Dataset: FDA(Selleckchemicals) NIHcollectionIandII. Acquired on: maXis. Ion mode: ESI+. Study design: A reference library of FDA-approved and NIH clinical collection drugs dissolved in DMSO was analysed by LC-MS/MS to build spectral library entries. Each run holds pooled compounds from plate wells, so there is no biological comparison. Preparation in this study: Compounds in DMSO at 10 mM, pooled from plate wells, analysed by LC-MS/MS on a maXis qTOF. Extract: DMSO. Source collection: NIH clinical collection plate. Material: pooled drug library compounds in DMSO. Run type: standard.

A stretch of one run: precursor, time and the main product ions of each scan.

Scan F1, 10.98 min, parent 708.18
708.17	100
226.95	12
432.92	10
430.91	7
664.45	7
362.92	7
702.86	7
437.86	7
133.31	6
691.96	6

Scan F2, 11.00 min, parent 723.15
723.14	100
226.95	16
158.96	13
447.91	12
430.92	11
721.48	11
362.93	8
325.21	6
432.90	5
702.87	5

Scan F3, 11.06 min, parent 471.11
471.10	100
471.32	41
469.32	26
226.95	18
265.96	16
270.98	15
467.53	13
336.93	13
128.14	11
468.29	9

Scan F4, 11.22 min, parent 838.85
226.95	100
566.89	32
362.93	29
158.97	20
702.87	18
294.94	13
430.92	12
227.96	9
498.91	8
770.85	8

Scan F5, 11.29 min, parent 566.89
226.95	100
362.93	93
430.92	49
158.96	34
294.94	14
431.92	9
295.94	8
227.96	7
170.96	6
355.62	5

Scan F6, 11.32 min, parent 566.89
226.95	100
362.93	96
430.92	49
158.96	40
294.94	34
363.93	13
363.94	11
498.91	10
127.33	10
431.92	10

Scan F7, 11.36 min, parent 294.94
158.96	100
226.95	76
293.17	14
293.13	9
160.14	7
125.35	6
159.41	6
295.06	5
295.15	5

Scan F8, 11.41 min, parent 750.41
709.38	100
711.38	48
710.38	36
685.44	18
226.95	16
693.35	16
712.38	15
713.39	11
135.01	10
158.97	10

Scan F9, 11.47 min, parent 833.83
226.95	100
566.88	21
702.86	18
158.96	17
362.93	16
498.90	14
430.91	13
218.92	11
634.87	9
412.01	9

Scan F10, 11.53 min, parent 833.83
226.95	100
702.86	32
566.89	27
158.96	27
430.91	21
770.84	15
362.92	14
313.19	12
64.15	11
353.90	11

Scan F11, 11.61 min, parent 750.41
709.38	100
710.39	43
226.95	21
711.38	21
695.33	13
280.19	12
712.38	12
690.51	11
158.97	11
265.96	10

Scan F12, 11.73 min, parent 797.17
797.16	100
226.95	14
158.96	12
732.68	7
540.89	7
157.60	7
360.10	7
125.10	6
352.92	6
510.37	6

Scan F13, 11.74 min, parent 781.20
781.19	100
226.95	12
430.90	9
779.13	6
362.92	6
510.95	6
514.87	6
677.43	6
439.13	5
524.35	5

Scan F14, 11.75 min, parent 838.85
226.95	100
702.86	30
566.89	27
430.91	26
498.90	15
770.86	14
634.88	13
228.95	12
362.93	10
703.87	9

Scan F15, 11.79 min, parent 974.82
226.95	100
702.87	42
430.92	38
362.93	29
838.84	28
498.91	23
158.96	16
227.96	16
703.86	15
770.87	15

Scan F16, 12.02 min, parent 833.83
226.95	100
362.93	59
702.86	43
294.94	34
430.91	31
158.96	19
566.88	18
498.90	17
770.85	16
363.94	10

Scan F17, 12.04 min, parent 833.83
226.95	100
362.92	30
702.85	23
566.89	22
634.87	21
158.97	18
430.91	15
498.90	13
352.89	12
218.92	11

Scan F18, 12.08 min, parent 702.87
226.95	100
430.91	91
158.97	52
362.93	50
566.89	21
498.90	14
431.92	14
702.87	7
478.73	7
420.89	7

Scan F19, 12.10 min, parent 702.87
430.91	100
226.95	98
158.97	58
362.93	55
566.89	28
498.90	26
634.89	15
227.96	13
228.96	13
498.96	13

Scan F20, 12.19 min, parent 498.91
226.95	100
158.97	28
362.93	21
227.96	8
294.94	8
496.32	7
430.92	6
300.15	4
496.58	4
497.23	4

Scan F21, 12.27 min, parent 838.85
226.95	100
566.89	46
702.86	26
430.91	24
634.87	15
498.90	14
158.96	13
362.93	12
770.86	10
294.94	9

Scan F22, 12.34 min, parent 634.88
226.95	100
362.93	86
430.91	71
158.97	67
498.90	26
294.94	16
566.88	12
634.88	11
364.93	9
416.02	9

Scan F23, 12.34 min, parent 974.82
226.95	100
702.86	56
430.91	54
362.92	53
770.84	45
158.96	26
294.94	25
838.84	25
877.32	17
566.88	14

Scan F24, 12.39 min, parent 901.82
226.95	100
362.93	61
430.91	44
158.96	38
702.87	30
498.90	17
566.89	16
634.88	15
770.86	13
213.99	12

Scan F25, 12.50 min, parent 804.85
226.95	100
362.93	62
430.91	62
566.89	36
498.91	25
770.86	22
158.97	16
294.94	16
216.93	16
364.94	14
